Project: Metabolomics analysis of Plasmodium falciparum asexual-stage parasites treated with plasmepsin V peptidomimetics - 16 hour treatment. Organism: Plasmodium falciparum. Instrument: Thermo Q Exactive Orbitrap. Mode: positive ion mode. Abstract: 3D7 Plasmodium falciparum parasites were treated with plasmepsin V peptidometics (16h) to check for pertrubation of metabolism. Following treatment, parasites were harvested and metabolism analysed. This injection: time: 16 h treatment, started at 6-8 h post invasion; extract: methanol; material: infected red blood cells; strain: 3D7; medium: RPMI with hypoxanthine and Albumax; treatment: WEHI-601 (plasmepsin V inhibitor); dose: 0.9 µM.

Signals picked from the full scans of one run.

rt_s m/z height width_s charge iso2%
652 132.064 6.2e4 10 - -
652 212.122 5.8e4 9 - -
653 159.149 2.9e5 16 - -
653 166.050 2.7e5 139 - -
653 260.123 1.5e5 11 - -
653 300.204 1.1e5 6 - -
653 285.179 8.7e4 9 - -
653 701.939 7.4e4 7 - -
653 493.958 7.2e4 8 - -
653 427.986 6.9e4 10 - -
653 132.061 5.7e4 11 - -
654 276.101 2.4e5 13 - -
654 384.187 1.9e5 16 - -
654 146.980 1.3e5 33 - -
654 656.402 8.0e4 11 - -
654 815.696 7.6e4 16 - -
654 362.240 7.6e4 14 - -
654 437.416 4.7e4 8 - -
654 247.166 7.8e4 47 - -
655 144.982 2.4e5 174 - -
655 130.159 7.4e4 7 - -
655 366.012 5.4e4 11 - -
655 785.921 5.3e4 7 - -
656 318.165 1.1e5 15 - -
656 184.072 9.4e4 11 - -
656 319.894 5.6e4 8 - -
656 177.091 5.0e4 11 - -
656 751.376 4.5e4 7 - -
656 497.335 3.9e4 11 - -
657 698.392 6.4e4 13 - -
657 614.410 5.2e4 10 - -
657 253.923 4.4e4 12 - -
658 214.082 1.4e5 16 - -
658 425.859 5.7e4 7 - -
658 207.124 4.0e4 6 - -
658 171.101 4.0e4 8 - -
659 446.845 2.1e5 55 - -
659 173.042 1.3e5 12 - -
659 100.112 1.1e5 37 - -
659 115.086 4.5e4 8 - -
660 663.846 1.0e5 5 - -
660 579.864 6.8e4 10 - -
660 527.879 5.5e4 10 - -
660 247.092 4.6e4 6 - -
661 758.817 8.5e4 9 - -
661 842.799 7.6e4 6 - -
661 184.064 6.5e4 5 - -
661 249.157 6.5e4 16 - -
661 873.799 5.3e4 5 - -
661 747.828 5.1e4 6 - -
662 289.158 1.4e5 17 2 -
662 789.817 6.8e4 6 - -
662 968.772 6.1e4 10 - -
662 685.828 5.2e4 9 - -
662 658.773 4.6e4 8 - -
662 946.791 4.5e4 7 - -
663 716.828 1.7e5 52 - -
663 456.351 6.8e4 11 - -
663 186.124 6.2e4 12 - -
663 277.730 4.4e4 7 - -
664 413.859 7.6e4 13 - -
664 926.782 5.1e4 6 - -
664 160.096 4.9e4 5 - -
665 800.810 1.3e5 14 - -
665 212.061 9.1e4 15 - -
665 176.128 6.3e4 10 - -
665 212.134 5.5e4 7 - -
665 831.809 4.8e4 10 - -
665 508.846 4.6e4 17 - -
666 413.789 8.4e4 12 - -
666 221.092 5.8e4 14 - -
667 610.864 1.1e5 59 - -
667 349.766 9.8e4 49 - -
667 150.042 5.2e4 13 - -
667 212.176 4.6e4 36 - -
667 304.247 3.8e4 17 - -
667 163.115 3.7e4 11 - -
667 601.846 3.7e4 15 - -
668 212.112 8.1e4 9 - -
668 152.062 7.6e4 7 - -
668 623.390 5.5e4 14 - -
668 157.060 5.0e4 11 - -
668 362.743 4.4e4 10 - -
669 150.070 1.2e5 9 - -
669 174.112 1.0e5 16 - -
669 150.078 6.1e4 16 - -
669 862.807 4.7e4 16 - -
670 339.979 6.0e4 9 - -
670 274.935 5.2e4 27 - -
670 676.370 5.0e4 7 - -
670 100.075 4.6e4 7 - -
671 162.112 4.1e5 15 - -
671 234.014 1.2e5 12 - -
671 405.950 1.0e5 11 - -
671 194.022 9.0e4 13 - -
671 665.381 6.0e4 6 - -
671 102.055 5.7e4 12 - -
671 511.914 4.6e4 7 - -
672 172.040 4.0e5 15 - -
672 230.247 3.8e5 58 - -
672 138.055 3.6e5 14 - -
672 189.074 1.0e5 18 - -
672 299.986 8.9e4 13 - -
672 112.087 6.0e4 6 - -
672 446.394 4.0e4 8 - -
672 190.143 3.7e4 12 - -
672 202.921 3.6e4 15 - -
673 361.145 6.3e4 8 - -
673 383.968 5.6e4 11 - -
674 300.204 7.7e4 17 - -
675 150.035 9.6e4 6 - -
675 462.850 6.2e4 8 - -
675 340.180 6.0e4 6 - -
675 613.932 4.6e4 13 - -
676 194.048 6.3e4 11 - -
676 170.117 4.4e4 10 - -
676 128.070 4.2e4 10 - -
677 227.079 3.4e5 17 1 -
677 235.117 1.0e5 75 - -
677 231.251 8.2e4 13 - -
677 329.005 7.5e4 9 - -
677 213.123 6.0e4 54 - -
677 199.169 5.1e4 11 - -
677 355.024 3.6e4 7 - -
678 256.079 8.5e4 13 - -
678 249.061 8.2e4 14 - -
678 302.565 7.7e4 5 - -
678 259.140 7.2e4 10 - -
678 144.081 7.1e4 4 - -
678 277.089 6.9e4 11 - -
678 133.072 6.3e4 11 - -
678 132.964 4.3e4 14 - -
679 340.881 2.6e5 68 - -
679 340.328 5.3e4 7 - -
679 299.712 3.8e4 27 - -
680 289.053 5.4e4 7 - -
680 342.265 5.0e4 7 - -
680 175.071 4.6e4 17 - -
682 234.096 3.3e5 17 1 -
682 601.847 7.0e4 23 - -
682 155.054 5.6e4 12 - -
682 231.185 4.7e4 6 - -
682 189.113 4.3e4 9 - -
682 243.052 4.0e4 12 - -
683 552.811 8.3e4 24 - -
683 789.817 6.2e4 8 - -
683 118.065 4.3e4 14 - -
684 884.791 1.0e5 26 - -
684 674.836 9.3e4 13 - -
684 212.936 7.4e4 27 - -
684 227.199 5.9e4 20 - -
684 658.773 5.0e4 19 - -
684 734.888 4.1e4 8 - -
684 245.186 1.2e5 39 - -
684 400.243 7.9e4 72 - -
684 831.809 6.1e4 14 - -
684 173.128 4.9e4 15 - -
684 862.809 4.5e4 13 - -
685 424.864 7.8e4 9 - -
685 747.828 7.7e4 17 - -
685 172.097 5.2e4 13 - -
686 168.946 4.2e5 78 - -
686 402.882 1.7e5 57 - -
686 654.827 8.2e4 44 - -
686 946.790 6.4e4 6 - -
686 685.829 5.4e4 14 - -
686 393.311 4.5e4 15 - -
687 486.866 1.1e5 42 - -
687 705.837 8.9e4 14 - -
687 462.348 7.1e4 12 - -
687 362.240 4.5e4 5 - -
688 205.118 4.3e5 15 1 -
688 127.050 1.4e5 17 - -
688 442.901 6.3e4 10 - -
688 443.838 4.8e4 9 - -
688 131.118 4.6e4 21 - -
688 236.180 4.1e4 20 - -
688 727.818 4.1e4 9 - -
688 286.114 4.0e4 21 - -
688 280.162 3.9e4 8 - -
689 380.874 2.0e5 62 - -
689 380.900 1.7e5 61 - -
689 100.112 1.0e5 19 - -
689 413.860 7.9e4 8 - -
689 590.855 6.9e4 4 - -
689 506.872 5.6e4 15 - -
689 186.123 5.5e4 35 - -
689 213.177 4.3e4 6 - -
690 663.847 6.9e4 22 - -
690 738.811 5.7e4 12 - -
690 769.809 4.0e4 18 - -
691 212.128 1.1e5 10 - -
691 778.827 8.5e4 34 - -
691 212.067 8.1e4 7 - -
691 579.864 7.9e4 12 - -
691 212.056 7.7e4 8 - -
691 251.164 6.9e4 25 - -
691 95.060 6.3e4 6 - -
691 968.772 5.8e4 6 - -
691 486.836 5.7e4 10 - -
691 340.203 5.5e4 34 - -
691 190.107 5.2e4 11 - -
691 990.754 4.4e4 6 - -
691 227.212 4.2e4 7 - -
691 247.094 3.7e4 8 - -
691 453.257 3.7e4 7 - -
692 632.846 1.6e5 34 - -
692 548.865 1.6e5 57 - -
692 926.783 5.1e4 8 - -
693 274.910 3.5e5 70 - -
693 526.883 2.4e5 64 - -
694 246.092 2.8e5 20 - -
694 154.134 2.5e5 13 - -
694 296.918 2.5e5 75 - -
694 358.918 1.2e5 62 - -
694 570.846 9.9e4 19 - -
694 621.855 9.3e4 19 - -
694 226.180 6.3e4 6 - -
694 358.893 6.2e4 10 - -
694 643.838 5.4e4 5 - -
694 177.091 4.9e4 10 - -
694 814.684 4.3e4 17 - -
694 212.178 4.3e4 11 - -
695 252.928 1.1e5 62 - -
695 497.336 4.9e4 6 - -
695 165.054 3.9e4 6 - -
696 464.882 1.5e5 56 - -
696 220.105 9.7e4 16 - -
696 304.601 8.5e4 12 - -
696 650.171 5.8e4 7 - -
696 212.014 4.8e4 28 - -
697 318.899 3.1e5 64 - -
697 694.846 1.0e5 53 - -
697 114.091 9.0e4 51 - -
697 160.133 8.8e4 13 - -
697 349.135 5.7e4 11 - -
697 148.039 5.4e4 36 - -
697 326.280 4.3e4 24 - -
697 145.047 4.3e4 9 - -
698 480.821 4.4e4 22 - -
699 381.122 6.4e4 22 - -
699 296.051 5.4e4 35 - -
699 530.829 4.1e4 10 - -
699 166.975 4.0e4 11 - -
699 167.053 3.9e4 6 - -
699 185.042 3.9e4 11 - -
700 191.102 2.1e5 17 - -
700 268.104 9.4e4 63 - -
700 302.564 7.7e4 5 - -
700 294.206 5.1e4 6 - -
700 173.042 4.8e4 8 - -
701 279.158 1.7e5 203 - -
701 88.075 7.0e4 41 - -
701 230.139 4.7e4 17 - -
701 237.087 4.7e4 17 - -
701 526.373 4.0e4 6 - -
702 249.205 3.6e4 57 - -
703 300.204 8.1e4 13 - -
703 284.222 6.4e4 11 - -
703 250.188 6.2e4 7 - -
703 199.169 5.8e4 43 - -
704 212.062 8.0e4 12 - -
704 440.829 5.6e4 7 - -
704 340.191 5.4e4 6 - -
704 352.117 4.7e4 5 - -
705 268.893 1.2e5 35 - -
705 350.042 4.2e4 14 - -
706 267.155 1.3e5 34 - -
706 168.065 1.1e5 32 - -
706 212.067 8.2e4 7 - -
706 212.056 7.8e4 15 - -
706 144.065 7.7e4 27 - -
706 442.900 6.8e4 15 - -
706 362.085 5.6e4 13 - -
706 300.706 4.6e4 12 - -
706 196.133 4.6e4 7 - -
707 144.102 1.0e5 14 - -
707 193.142 4.6e4 8 - -
707 362.022 3.6e4 29 - -
708 187.079 7.9e4 33 - -
708 230.113 7.2e4 20 - -
708 308.885 5.9e4 27 - -
708 316.096 4.5e4 19 - -
710 190.127 1.1e5 11 - -
710 236.180 4.4e4 14 - -
710 231.185 4.1e4 32 - -
710 145.097 3.9e4 20 - -
711 245.082 2.8e5 41 - -
711 212.061 8.3e4 7 - -
711 374.857 6.9e4 29 - -
711 351.175 6.7e4 9 - -
711 227.152 5.0e4 11 - -
711 340.315 4.8e4 11 - -
711 435.332 4.3e4 12 - -
711 266.061 3.6e4 10 - -
712 453.277 6.8e4 55 - -
713 465.168 2.5e5 28 - -
713 224.101 5.0e4 6 - -
714 205.068 4.3e4 44 - -
715 192.123 5.9e4 9 - -
715 285.240 4.5e4 10 - -
715 340.203 4.3e4 13 - -
715 816.701 4.1e4 6 - -
717 174.038 4.3e4 13 - -
717 246.083 4.0e4 24 - -
717 372.248 3.8e4 9 - -
718 148.097 5.0e4 11 - -
719 227.114 1.7e5 19 - -
719 178.107 1.4e5 18 - -
719 100.112 1.0e5 33 - -
719 302.564 6.5e4 10 - -
720 205.090 2.5e5 33 1 -
720 214.100 2.2e5 197 - -
720 479.941 5.6e4 15 - -
720 261.119 5.4e4 14 - -
720 100.075 4.5e4 8 - -
720 217.154 3.9e4 22 - -
722 455.166 1.7e5 39 - -
722 373.978 1.3e5 19 - -
722 581.960 6.6e4 17 - -
722 466.172 5.4e4 21 - -
722 299.712 4.2e4 14 - -
723 146.081 3.8e5 15 - -
723 339.176 3.0e5 13 1 -
723 126.055 1.6e5 35 - -
723 330.014 6.7e4 17 - -
723 348.773 5.5e4 7 - -
723 497.979 4.9e4 17 - -
723 161.044 4.4e4 14 - -
723 407.075 5.5e4 10 - -
724 152.056 9.1e4 16 - -
724 257.151 8.8e4 25 - -
724 283.128 6.6e4 12 - -
724 119.083 3.9e4 11 - -
725 202.042 3.1e5 16 - -
725 308.006 8.8e4 15 - -
725 413.970 5.8e4 15 - -
725 362.080 4.3e4 8 - -
726 268.014 1.9e5 18 - -
726 329.173 1.3e5 12 - -
726 301.111 1.0e5 10 - -
726 301.989 7.6e4 12 - -
726 813.681 5.9e4 24 1 -
726 367.961 5.5e4 14 - -
726 228.134 4.7e4 9 - -
726 637.040 4.1e4 9 - -
726 385.093 4.0e4 6 - -
727 242.158 2.2e5 16 - -
727 162.050 1.9e5 16 - -
727 341.103 8.3e4 7 - -
727 383.216 7.6e4 14 - -
727 302.565 7.1e4 4 - -
727 373.138 6.5e4 11 - -
727 195.065 5.7e4 6 - -
728 260.053 2.5e5 39 - -
728 212.061 1.6e5 17 - -
728 192.087 1.0e5 12 - -
728 223.074 7.8e4 13 - -
728 351.996 6.9e4 15 - -
728 246.108 6.3e4 12 - -
728 88.076 6.1e4 11 - -
728 435.978 5.4e4 9 - -
728 227.138 4.7e4 8 - -
728 308.567 4.6e4 12 - -
728 760.581 4.4e4 23 - -
729 453.277 6.7e4 15 - -
729 374.237 5.1e4 11 - -
730 247.128 1.8e5 14 - -
730 212.078 1.6e5 84 - -
730 195.121 1.3e5 73 - -
730 212.068 8.3e4 24 - -
730 120.090 5.3e4 5 - -
731 212.122 1.1e5 21 - -
731 340.302 1.0e5 80 - -
731 462.349 6.2e4 14 - -
731 173.129 5.0e4 20 - -
731 183.026 4.7e4 31 - -
731 498.401 4.6e4 51 - -
731 682.516 3.9e4 36 - -
731 213.178 3.9e4 6 - -
731 258.133 3.8e4 15 - -
732 212.087 3.1e5 15 - -
732 196.081 1.8e5 20 - -
732 223.096 1.8e5 201 - -
732 212.116 1.3e5 87 - -
732 194.084 1.1e5 105 - -
732 130.966 9.5e4 9 - -
732 476.328 6.1e4 6 - -
733 178.071 2.9e5 19 - -
733 201.037 9.3e4 14 - -
733 300.204 8.0e4 10 - -
733 340.327 6.0e4 8 - -
734 116.057 3.8e5 6 - -
734 216.123 3.5e5 15 1 -
734 116.085 3.1e5 6 - -
734 337.160 2.8e5 15 - -
734 116.081 2.8e5 14 - -
734 253.129 1.5e5 12 - -
734 100.112 1.2e5 84 - -
734 340.190 9.8e4 13 - -
